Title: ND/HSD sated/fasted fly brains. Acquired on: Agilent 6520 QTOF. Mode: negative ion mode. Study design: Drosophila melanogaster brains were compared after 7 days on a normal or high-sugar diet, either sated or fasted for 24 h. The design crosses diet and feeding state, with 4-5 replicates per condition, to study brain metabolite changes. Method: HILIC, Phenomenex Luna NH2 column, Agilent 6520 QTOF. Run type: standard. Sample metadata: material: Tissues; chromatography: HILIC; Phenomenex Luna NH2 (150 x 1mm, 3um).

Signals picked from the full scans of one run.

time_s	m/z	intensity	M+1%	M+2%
1272	214.914	1.4e3	-	-
1278	594.776	1.4e3	-	-
1282	312.973	1.8e3	-	-
1283	275.018	2.3e4	-	-
1283	297.000	2.2e3	-	-
1284	552.817	1.5e3	52	36
1284	430.834	1.4e3	-	-
1285	286.912	2.9e3	-	-
1287	288.911	1.6e3	-	-
1288	194.934	2.9e3	-	-
1296	371.973	2.5e3	-	-
1296	147.031	1.8e3	-	-
1297	173.005	1.6e4	8	-
1297	372.971	1.1e4	21	-
1297	293.997	3.3e3	-	-
1297	111.009	3.2e3	12	-
1298	191.020	9.2e4	7	2
1298	742.068	3.3e4	27	8
1298	764.050	4.5e3	33	-
1298	117.019	4.1e3	-	-
1298	450.948	1.9e3	34	-
1299	294.994	1.2e4	13	8
1299	620.020	9.6e3	21	5
1299	309.507	8.4e3	21	-
1299	129.020	3.8e3	-	-
1299	780.022	2.8e3	-	-
1299	147.029	2.0e3	-	-
1299	173.076	1.5e3	-	-
1300	374.970	1.3e3	-	-
1303	197.040	3.6e4	-	-
1303	301.014	6.5e3	-	-
1303	134.041	2.2e3	-	-
1304	116.026	6.1e3	-	-
1305	378.991	1.4e4	17	14
1305	377.994	4.2e3	-	-
1305	456.967	2.8e3	23	18
1305	300.016	2.1e3	-	-
1306	226.941	2.1e3	-	-
1306	444.913	1.8e3	-	-
1308	366.936	3.0e3	22	-
1308	194.938	2.5e3	14	-
1308	176.929	1.3e3	-	-
1312	150.937	1.4e3	-	-
1314	259.922	1.5e3	-	-
1315	184.986	1.6e4	4	-
1315	262.963	3.8e3	-	-
1316	414.874	2.6e3	-	-
1317	340.939	6.1e3	12	-
1317	418.917	3.2e3	21	16
1319	496.894	2.2e3	-	-
1321	210.918	3.3e3	-	-
1323	176.045	1.4e3	-	-
1325	288.909	1.9e3	-	-
1328	234.920	4.2e3	-	-
1330	156.944	4.8e3	-	-
1333	244.952	6.0e3	-	-
1333	167.978	4.8e3	-	-
1333	245.955	4.1e3	-	-
1333	148.964	3.3e3	-	-
1333	227.945	2.5e3	-	-
1333	478.884	2.0e3	-	-
1334	166.975	8.6e3	-	-
1334	323.932	5.6e3	-	-
1334	78.960	5.1e3	-	-
1334	400.907	4.8e3	-	-
1334	226.942	3.9e3	-	-
1334	149.967	2.5e3	-	-
1335	322.930	7.8e3	-	-
1335	234.917	4.5e3	-	-
1335	401.910	3.6e3	34	-
1335	138.936	1.6e3	-	-
1336	478.881	2.3e3	-	-
1336	324.932	1.6e3	34	-
1337	479.886	1.8e3	38	-
1348	577.820	1.5e3	-	-
1351	288.912	1.7e3	-	-
1354	208.935	3.1e3	-	-
1354	343.996	1.6e3	-	-
1354	138.939	1.5e3	-	-
1359	982.998	2.9e3	-	-
1363	996.010	1.4e3	-	-
1365	463.977	2.6e3	-	-
1365	581.976	2.0e3	-	-
1365	288.914	1.4e3	-	-
1366	426.022	4.6e4	13	3
1366	448.004	3.0e3	18	-
1366	415.874	1.4e3	-	-
1366	957.975	1.4e3	-	-
1367	504.000	5.4e3	19	9
1367	294.889	2.3e3	-	-
1367	457.832	2.0e3	-	-
1367	291.083	1.8e3	-	-
1369	194.936	3.0e3	-	-
1384	194.938	3.0e3	-	-
1392	345.009	4.3e3	-	-
1392	343.996	1.9e3	-	-
1392	519.848	1.5e3	-	-
1393	338.989	9.8e3	9	-
1393	880.021	1.8e3	-	-
1394	192.902	1.8e3	-	-
1396	294.891	2.1e3	-	-
1396	311.903	1.5e3	-	-
1399	214.914	1.9e3	-	-
1404	520.849	1.5e3	-	-
1407	259.919	1.7e3	-	-
1411	455.835	1.4e3	-	-
1412	312.901	2.5e3	23	-
1414	416.871	1.4e3	-	-
1416	194.939	3.0e3	-	-
1418	254.905	1.4e3	38	-
1420	186.975	1.4e3	-	-
1425	318.888	1.9e3	-	-
1427	214.913	1.9e3	-	-
1430	260.920	1.4e3	-	-
1431	441.872	1.5e3	-	-
1431	372.864	1.3e3	-	-
1433	413.876	1.5e3	-	-
1434	578.816	5.5e3	-	-
1434	519.994	3.0e3	38	-
1434	479.972	1.6e3	-	-
1434	416.874	1.5e3	-	-
1435	442.016	2.7e4	15	4
1435	464.000	2.1e3	-	-
1435	776.104	1.6e3	36	-
1435	760.766	1.3e3	69	-
1436	597.969	1.5e3	-	-
1437	387.551	3.1e3	-	-
1437	490.801	1.6e3	-	-
1437	657.792	1.5e3	-	-
1439	403.556	4.4e4	28	-
1439	808.117	3.0e4	28	13
1439	291.083	4.6e3	-	-
1439	830.099	3.7e3	38	-
1439	517.851	2.5e3	-	-
1439	638.783	2.2e3	-	-
1439	846.071	2.0e3	33	25
1439	832.070	1.9e3	34	23
1439	596.815	1.7e3	-	-
1439	511.516	1.7e3	48	-
1439	682.790	1.4e3	59	48
1440	414.547	3.8e3	34	-
1440	433.540	2.6e3	26	-
1440	422.533	2.6e3	30	-
1440	850.076	1.3e3	43	55
1441	472.527	1.8e3	52	-
1442	580.814	1.9e3	-	-
1443	534.809	8.0e3	-	-
1443	579.815	3.2e3	-	-
1443	577.819	2.6e3	-	-
1443	259.921	2.1e3	-	-
1443	477.839	2.0e3	-	-
1443	330.906	1.4e3	-	-
1444	475.842	7.0e3	-	-
1444	656.792	2.6e3	-	-
1444	552.818	2.6e3	-	-
1444	134.048	1.7e3	-	-
1444	138.937	1.6e3	-	-
1444	354.855	1.4e3	-	-
1445	533.812	2.1e3	-	-
1445	416.870	1.6e3	-	-
1445	1041.041	1.4e3	-	-
1446	536.807	3.0e3	-	-
1446	413.872	1.8e3	-	-
1446	137.936	1.6e3	-	-
1447	136.937	1.2e4	-	-
1447	234.921	4.1e3	-	-
1447	257.925	2.7e3	-	-
1447	380.905	1.7e3	-	-
1447	441.869	1.5e3	-	-
1449	415.874	1.9e3	-	-
1450	560.806	1.4e3	-	-
1451	233.924	3.9e3	-	-
1453	186.975	1.7e3	-	-
1454	194.939	3.5e3	-	-
1454	132.936	2.6e3	-	-
1454	880.027	1.6e3	-	-
1455	174.955	6.8e3	-	-
1455	260.919	1.5e3	-	-
1456	173.958	8.1e3	-	-
1457	116.963	2.9e3	-	-
1457	270.881	2.8e3	-	-
1457	358.880	1.6e3	-	-
1457	1000.923	1.3e3	-	-
1458	154.947	5.0e4	-	-
1458	232.925	2.3e4	-	-
1458	156.946	4.6e3	-	-
1458	254.906	1.3e3	-	-
1459	172.958	7.2e4	-	-
1459	214.914	2.1e3	-	-
1460	196.906	1.6e3	-	-
1461	192.903	2.9e3	-	-
1473	210.918	2.9e3	-	-
1479	415.876	1.8e3	-	-
1479	413.855	1.5e3	-	-
1480	137.937	1.7e3	-	-
1481	535.808	3.5e3	-	-
1491	155.947	6.1e3	-	-
1499	596.811	1.4e3	-	-
1500	517.854	2.3e3	-	-
1501	612.785	1.6e3	-	-
